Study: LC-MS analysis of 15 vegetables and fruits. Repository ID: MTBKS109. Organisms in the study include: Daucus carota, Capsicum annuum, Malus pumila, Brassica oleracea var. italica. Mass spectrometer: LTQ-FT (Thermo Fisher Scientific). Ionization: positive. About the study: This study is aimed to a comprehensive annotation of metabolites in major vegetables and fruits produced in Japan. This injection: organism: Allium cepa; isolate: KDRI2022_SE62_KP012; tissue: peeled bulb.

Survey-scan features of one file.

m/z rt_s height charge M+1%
840.148 22 7.8e2 - -
962.251 30 1.5e3 - -
676.599 42 1.1e3 - -
846.072 42 9.9e2 - -
613.685 42 7.7e2 - -
959.676 51 1.6e3 - -
967.428 55 1.4e3 - -
962.248 60 1.8e3 - -
1127.636 70 1.2e3 - -
750.205 74 2.2e3 - -
964.822 74 1.9e3 - -
847.065 75 1.2e3 - -
610.568 75 1.2e3 - -
736.567 81 9.9e2 - -
841.131 90 1.1e3 - -
847.065 93 8.7e2 - -
613.691 107 9.6e2 - -
964.827 111 1.5e3 - -
846.081 111 9.5e2 - -
750.207 113 2.4e3 - -
839.166 113 9.1e2 - -
614.743 121 2.7e3 - -
841.117 121 1.1e3 - -
751.776 121 9.5e2 - -
959.673 123 1.5e3 - -
611.601 125 1.1e3 - -
967.433 127 1.4e3 - -
750.989 129 9.3e2 - -
747.088 137 2.1e3 - -
676.597 137 1.1e3 - -
613.700 146 7.2e2 - -
843.099 148 2.6e3 - -
841.122 152 1.2e3 - -
1124.096 155 8.2e2 - -
959.684 159 1.4e3 - -
967.430 159 1.2e3 - -
839.166 159 9.9e2 - -
962.248 161 1.7e3 - -
1120.612 167 1.2e3 - -
748.642 168 2.2e3 - -
